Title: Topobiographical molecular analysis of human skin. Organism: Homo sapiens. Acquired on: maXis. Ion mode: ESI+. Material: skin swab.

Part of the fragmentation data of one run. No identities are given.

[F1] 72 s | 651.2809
[[183.1073,0.04], [189.0575,0.05], [199.0549,0.05], [312.0038,0.05], [337.0380,0.05], [337.1051,1.00], [338.1105,0.20], [339.0448,0.04], [339.1090,0.13], [359.0036,0.05], [366.1348,0.04], [413.1418,0.04], [415.3228,0.06], [513.5568,0.05], [586.4360,0.04], [630.0591,0.05]]

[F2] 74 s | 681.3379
[[337.1046,0.38], [338.1089,0.11], [365.1355,1.00], [366.1412,0.24], [367.1426,0.06], [369.0518,0.04], [493.1197,0.04], [504.5984,0.05]]

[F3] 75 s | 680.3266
[[203.1428,0.04], [288.9922,0.04], [331.0855,0.04], [337.1051,0.58], [338.1075,0.18], [339.1105,0.05], [365.1344,1.00], [366.1378,0.25]]

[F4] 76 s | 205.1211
[[115.0543,0.09], [116.0609,0.04], [117.0582,0.08], [118.0658,0.13], [130.0636,0.06], [143.0723,0.11], [144.0812,0.10], [146.0591,0.30], [159.0920,0.06], [188.0710,1.00], [189.0727,0.10]]

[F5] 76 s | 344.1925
[[105.0336,0.48], [106.0362,0.07], [157.0850,0.04], [163.0763,1.00], [164.0815,0.09], [183.0974,0.12], [227.0737,0.04], [289.0398,0.04]]

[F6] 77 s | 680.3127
[[337.1059,0.42], [338.1093,0.09], [365.1354,1.00], [366.1377,0.23], [367.1424,0.05]]

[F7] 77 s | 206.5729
[[117.0700,0.05], [118.0645,0.25], [132.0806,0.15], [143.0724,0.08], [144.0809,0.25], [146.0592,0.29], [159.0916,0.06], [170.0588,0.08], [188.0705,1.00], [189.0734,0.15], [190.0759,0.07]]

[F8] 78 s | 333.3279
[[105.0333,0.26], [106.0362,0.15], [130.0666,0.06], [148.9842,0.06], [149.0599,1.00], [150.0626,0.16], [156.1172,0.07], [157.0926,0.07], [166.1069,0.08], [172.1283,0.06], [185.0928,0.07], [188.0720,0.06], [214.1208,0.05], [215.1052,0.05], [261.1482,0.05], [272.0714,0.06], [295.1049,0.06], [297.1406,0.05], [300.1159,0.06], [315.1126,0.05], [317.0850,0.07], [325.0434,0.05]]

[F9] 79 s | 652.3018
[[145.0499,0.05], [217.0720,0.04], [281.1843,0.05], [325.0073,0.04], [337.1041,1.00], [338.1083,0.26], [339.1122,0.13], [365.1225,0.05], [553.2456,0.06], [570.2182,0.05]]

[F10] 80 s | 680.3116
[[321.1370,0.04], [337.1060,0.56], [338.1055,0.11], [339.1121,0.07], [365.1357,1.00], [366.1392,0.31], [367.1469,0.06]]

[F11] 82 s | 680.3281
[[219.0949,0.05], [243.1152,0.05], [337.1057,0.65], [338.1083,0.16], [365.1353,1.00], [366.1383,0.32], [484.4910,0.04]]

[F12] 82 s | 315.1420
[[95.0861,0.05], [97.0954,0.05], [105.0347,0.32], [106.0398,0.12], [108.0226,0.04], [120.8662,0.06], [127.0415,0.04], [141.0882,0.06], [149.0592,1.00], [150.0630,0.15], [151.0686,0.06], [163.0817,0.07], [168.0419,0.06], [169.1184,0.05], [176.9269,0.05], [180.0879,0.06], [186.0732,0.06], [225.1187,0.05], [229.0404,0.05], [229.0795,0.07], [253.0352,0.05], [257.1091,0.06], [292.9265,0.05], [295.1902,0.04], [297.1439,0.05]]

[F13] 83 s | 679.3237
[[337.1048,0.42], [338.1086,0.09], [365.1354,1.00], [366.1385,0.14], [367.1374,0.05]]

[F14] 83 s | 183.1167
[[93.0748,0.25], [97.9679,0.94], [99.0426,0.24], [102.0609,0.28], [110.0675,0.22], [113.9677,0.48], [120.0457,0.29], [121.0676,0.29], [123.0420,0.25], [123.0784,0.29], [125.0605,0.53], [127.0571,0.25], [135.0819,0.22], [137.0625,0.25], [137.0935,0.41], [140.0463,0.23], [141.9565,0.70], [143.1074,0.24], [143.9652,0.26], [143.9959,0.28], [154.0226,0.25], [159.9697,0.20], [163.0055,0.25], [163.0354,0.25], [163.9359,0.25], [163.9893,0.26], [165.0517,0.21], [165.0882,0.21], [167.1047,0.20], [173.0685,0.28], [181.0815,1.00]]

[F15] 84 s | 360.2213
[[105.0333,0.27], [123.0464,0.04], [163.0751,1.00], [164.0776,0.17], [217.0807,0.04], [255.2284,0.04], [277.0920,0.04], [340.2135,0.04]]

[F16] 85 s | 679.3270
[[105.0368,0.04], [337.1036,0.64], [338.1090,0.23], [365.1356,1.00], [366.1374,0.42], [393.1235,0.04], [490.0160,0.04]]

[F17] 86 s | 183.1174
[[93.0708,0.24], [95.0511,0.21], [97.9678,1.00], [99.0457,0.44], [111.0813,0.21], [113.0598,0.21], [113.9667,0.45], [114.9555,0.21], [122.0624,0.21], [124.0495,0.23], [125.0582,0.43], [129.9711,0.20], [130.0459,0.23], [131.9734,0.27], [136.0563,0.29], [137.0572,0.23], [141.0738,0.20], [141.9600,0.36], [142.9550,0.23], [142.9836,0.23], [143.9992,0.22], [147.0850,0.20], [151.8710,0.23], [153.0518,0.23], [155.1022,0.20], [155.9754,0.21], [156.1070,0.29], [158.9679,0.22], [159.0294,0.23], [159.9698,0.29], [161.0480,0.26], [165.0561,0.31], [165.0899,0.78], [166.0579,0.21], [167.1046,0.20], [181.0809,0.52]]

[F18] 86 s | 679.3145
[[308.9905,0.05], [337.1037,0.47], [338.1059,0.11], [339.1065,0.04], [365.1369,1.00], [366.1375,0.24], [367.1417,0.06]]

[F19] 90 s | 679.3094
[[337.1052,0.62], [338.1060,0.10], [365.1352,1.00], [366.1377,0.28], [367.1398,0.09], [584.6175,0.05]]

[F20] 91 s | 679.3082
[[337.1054,0.58], [338.1096,0.13], [365.1350,1.00], [366.1380,0.16], [367.1374,0.07]]

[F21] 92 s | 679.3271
[[337.1056,0.51], [338.1067,0.11], [365.1353,1.00], [366.1384,0.20]]

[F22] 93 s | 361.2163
[[105.0323,0.30], [140.0487,0.05], [163.0754,1.00], [164.0807,0.12], [165.0744,0.05], [199.0605,0.08], [205.0857,0.04], [287.0860,0.04], [319.1877,0.07], [343.1536,0.11], [344.1549,0.05]]

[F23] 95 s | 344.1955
[[105.0334,0.25], [106.0349,0.11], [134.9756,0.04], [163.0157,0.05], [163.0748,1.00], [164.0775,0.19], [233.1454,0.05], [255.0950,0.05], [272.8818,0.04], [294.1151,0.05]]

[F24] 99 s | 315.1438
[[99.0841,0.06], [105.0338,0.50], [106.0359,0.04], [107.0370,0.06], [143.0051,0.06], [146.9742,0.06], [148.9937,0.06], [149.0595,1.00], [150.0619,0.33], [151.0648,0.07], [164.0784,0.09], [191.1407,0.07], [209.1142,0.07], [223.0620,0.06], [226.0263,0.07], [240.1329,0.06], [265.1794,0.07], [270.1594,0.07], [276.0207,0.07], [277.0026,0.06], [292.9637,0.06], [297.1609,0.06]]

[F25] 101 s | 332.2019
[[85.8937,0.07], [105.0337,0.30], [106.0376,0.05], [149.0595,1.00], [150.0621,0.14], [151.0954,0.05], [167.0664,0.06], [181.0789,0.05], [210.9698,0.06], [232.9260,0.05], [235.8847,0.05], [263.1211,0.05], [274.0094,0.06], [285.1219,0.05], [312.6606,0.05], [315.8326,0.07], [316.1719,0.05]]

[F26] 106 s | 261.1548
[[115.0529,0.41], [117.0605,0.55], [118.0668,0.41], [120.0814,0.57], [121.0389,0.59], [130.0661,0.89], [132.0855,0.55], [132.1038,0.52], [137.0252,0.45], [144.0818,0.59], [154.0670,0.57], [167.0678,0.39], [173.1496,0.45], [188.0705,1.00], [198.0379,0.50], [205.1000,0.64], [206.1035,0.45], [221.9706,0.52], [223.0590,0.50], [223.1333,0.55], [226.1160,0.45], [233.0687,0.55], [241.0334,0.45], [244.1548,0.48], [259.2493,0.50]]

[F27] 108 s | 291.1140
[[119.0494,0.24], [120.0805,0.08], [123.0443,0.57], [123.0838,0.08], [124.0474,0.07], [129.0188,0.07], [131.0274,0.07], [137.0578,0.08], [139.0383,1.00], [139.0785,0.08], [140.0416,0.25], [147.0430,0.28], [148.0488,0.06], [151.0343,0.07], [161.0582,0.13], [163.0683,0.05], [165.0538,0.41], [166.0610,0.09], [167.0562,0.07], [169.0430,0.06], [175.0830,0.08], [177.0537,0.07], [199.0744,0.07], [205.0917,0.07], [207.0653,0.11], [208.0690,0.07], [213.0542,0.07], [231.0667,0.06], [237.1475,0.08], [238.9635,0.07], [246.1174,0.07], [267.1093,0.07], [273.1544,0.08], [283.0844,0.06], [289.0599,0.08], [289.1155,0.07]]

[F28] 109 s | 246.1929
[[100.0741,0.28], [105.0345,0.24], [111.0541,0.45], [111.0814,0.31], [129.0549,0.33], [137.0950,0.33], [144.1045,0.34], [157.1073,0.31], [162.9978,0.31], [163.0790,0.31], [167.1024,0.37], [172.0735,0.30], [176.9690,0.31], [182.0836,0.31], [187.0977,1.00], [188.0990,0.60], [192.0047,0.28], [199.9730,0.36], [200.1333,0.34], [211.0940,0.31], [211.9557,0.30], [213.1412,0.31], [221.0591,0.30], [222.9045,0.39], [227.1395,0.31], [229.1124,0.36], [231.0817,0.31]]

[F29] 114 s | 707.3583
[[98.0617,0.05], [102.0529,0.05], [134.0925,0.05], [137.1068,0.05], [143.0004,0.05], [157.0651,0.06], [163.0767,0.05], [173.0817,0.05], [182.0811,0.06], [206.0808,0.05], [243.0502,0.05], [251.1160,0.06], [263.0277,0.06], [272.0714,0.05], [277.8174,0.05], [287.0591,0.05], [303.0852,0.05], [303.9893,0.05], [350.0977,0.06], [365.1364,1.00], [366.1396,0.49], [367.1390,0.14], [424.2518,0.07], [476.1340,0.05], [498.1657,0.06], [518.2216,0.05], [539.7257,0.05], [540.1923,0.06], [567.2219,0.06], [574.1753,0.05], [615.9411,0.06], [631.7770,0.06], [632.8969,0.05], [700.5837,0.05], [703.3439,0.05], [704.8475,0.06]]

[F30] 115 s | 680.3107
[[337.1064,0.40], [338.1071,0.16], [365.1352,1.00], [366.1371,0.30]]

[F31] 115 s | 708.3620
[[135.0404,0.04], [163.0368,0.04], [209.1029,0.04], [301.0706,0.05], [365.1346,1.00], [366.1379,0.22], [367.1399,0.10], [384.1408,0.04], [391.0572,0.04], [402.1433,0.05], [543.5199,0.05], [553.1523,0.04], [569.2457,0.04], [640.9603,0.04]]

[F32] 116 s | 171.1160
[[90.9010,0.16], [95.0551,0.15], [101.0251,0.17], [107.0823,0.19], [109.0280,0.17], [109.0665,0.15], [111.0073,0.19], [111.0396,0.19], [111.9717,0.19], [112.9923,0.23], [115.0516,0.20], [125.0637,0.18], [126.0302,0.13], [138.0419,0.39], [139.0341,0.21], [141.0549,0.65], [147.0273,0.16], [148.0585,0.20], [150.0136,0.12], [151.0390,0.19], [152.0795,0.20], [153.0176,0.15], [155.1078,0.30], [155.9855,0.17], [156.0998,0.15], [167.0717,0.20], [169.0504,1.00]]

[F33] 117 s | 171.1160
[[95.0496,0.13], [95.0822,0.14], [99.0406,0.12], [105.0695,0.14], [109.0302,0.27], [109.0629,0.13], [111.0039,0.13], [111.0427,0.13], [112.0138,0.14], [112.0465,0.16], [112.9542,0.13], [115.0004,0.19], [121.0498,0.29], [123.0788,0.30], [125.0615,0.14], [125.0948,0.16], [127.0771,0.13], [129.0391,0.19], [132.0033,0.17], [134.0533,0.14], [139.0786,0.26], [141.0542,1.00], [141.0851,0.13], [142.0590,0.13], [143.0313,0.16], [149.1467,0.13], [150.0159,0.13], [151.0409,0.19], [151.0744,0.14], [153.0925,0.14], [155.1176,0.13], [155.9733,0.14], [159.0672,0.14], [168.9843,0.14], [169.0488,0.83], [169.0888,0.26]]

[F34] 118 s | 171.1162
[[98.0420,0.22], [99.0434,0.19], [103.0414,0.22], [105.0695,0.16], [107.0885,0.21], [109.0258,0.27], [109.0614,0.18], [110.0383,0.14], [111.0084,0.14], [111.0412,0.14], [111.9128,0.19], [113.0620,0.14], [115.0025,0.17], [115.0579,0.17], [116.0946,0.16], [121.1199,0.14], [123.0884,0.14], [125.0607,0.14], [126.0314,0.39], [126.0930,0.19], [132.0010,0.14], [139.0434,0.14], [141.0522,0.56], [142.0615,0.18], [143.0384,0.15], [150.0075,0.14], [150.0245,0.16], [150.0562,0.15], [151.0354,0.19], [152.0942,0.15], [155.1049,0.20], [156.0426,0.14], [163.0005,0.17], [168.0084,0.15], [169.0496,1.00], [169.0951,0.24]]

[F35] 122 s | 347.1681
[[97.9711,0.07], [105.0328,0.07], [106.0383,0.07], [109.0243,0.09], [110.0352,0.17], [125.0594,0.33], [126.0730,0.08], [133.0887,0.07], [135.0103,0.07], [136.0774,0.07], [139.0106,0.08], [139.0395,0.27], [143.1098,0.08], [144.1176,0.07], [149.0618,0.08], [154.0601,0.17], [163.0779,0.07], [164.0792,0.09], [170.0565,0.07], [185.0804,1.00], [186.0828,0.21], [193.0495,0.07], [193.0835,0.08], [194.0545,0.07], [199.1363,0.07], [199.1833,0.27], [209.0827,0.10], [237.0467,0.07], [261.0227,0.08], [273.0988,0.07], [301.7023,0.08], [306.1492,0.09], [327.1723,0.08], [328.0900,0.08], [334.0443,0.09], [341.1567,0.07]]

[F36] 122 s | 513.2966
[[121.0696,0.07], [127.0526,0.08], [127.0818,0.08], [129.1024,0.06], [131.0684,0.07], [145.0620,0.08], [145.9949,0.06], [165.9941,0.07], [171.0994,0.06], [185.0819,0.06], [188.1455,0.09], [210.1065,0.06], [230.9943,0.06], [235.0657,0.07], [241.0674,0.07], [243.0285,0.06], [283.1515,0.06], [285.1657,0.08], [290.0649,0.07], [291.0884,0.07], [293.0285,0.06], [295.1147,0.07], [299.1384,0.07], [299.1831,0.07], [334.0988,0.10], [365.1350,1.00], [366.1358,0.37], [367.1599,0.11], [368.1549,0.06], [375.0381,0.08], [384.1837,0.08], [409.6938,0.06], [422.1903,0.06], [453.1605,0.07], [482.9651,0.07], [498.2500,0.07]]

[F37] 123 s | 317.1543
[[105.0324,0.17], [149.0593,0.36], [150.0636,0.06], [152.0404,0.05], [170.0569,0.04], [171.0989,1.00], [172.1057,0.04], [197.0810,0.06], [227.0895,0.05], [281.0977,0.05]]

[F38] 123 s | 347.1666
[[105.0340,0.08], [107.0515,0.08], [110.0361,0.15], [111.0459,0.07], [123.0442,0.13], [125.0603,0.20], [127.0415,0.08], [139.0366,0.09], [139.0787,0.08], [140.0416,0.07], [147.0491,0.08], [151.0442,0.10], [153.0564,0.17], [154.0606,0.28], [163.0762,0.07], [164.0760,0.11], [166.0838,0.08], [170.0634,0.08], [171.0995,0.09], [183.0939,0.07], [185.0811,1.00], [186.0845,0.12], [204.0423,0.08], [228.1447,0.07], [233.0780,0.08], [243.0843,0.08], [259.0735,0.09], [263.1084,0.08], [272.0320,0.08], [275.0968,0.08], [299.0560,0.07], [303.0887,0.07], [307.2460,0.09], [313.1088,0.08], [336.6549,0.09], [345.1343,0.08]]

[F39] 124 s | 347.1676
[[95.0497,0.05], [110.0371,0.23], [112.0454,0.05], [123.0452,0.05], [124.0497,0.05], [125.0570,0.26], [137.0602,0.10], [138.0349,0.06], [139.0392,0.07], [153.0535,0.26], [154.0615,0.18], [155.0624,0.05], [163.0394,0.05], [170.0594,0.08], [171.0670,0.06], [173.1131,0.06], [178.9983,0.05], [182.0596,0.06], [184.0744,0.09], [185.0803,1.00], [186.0826,0.09], [187.1352,0.05], [193.0477,0.10], [202.0676,0.05], [215.1372,0.05], [217.1336,0.07], [221.0446,0.09], [229.1187,0.06], [263.1213,0.06], [285.0852,0.05], [286.0562,0.06], [291.8454,0.05], [315.1231,0.06], [317.1132,0.05], [333.1402,0.06], [347.1714,0.05]]

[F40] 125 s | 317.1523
[[105.0318,0.14], [149.0596,0.48], [150.0608,0.08], [171.0993,1.00], [172.1012,0.09], [191.0392,0.05], [197.0808,0.10], [209.0824,0.06], [251.0872,0.08], [263.0906,0.09], [264.0923,0.05], [281.0976,0.05]]
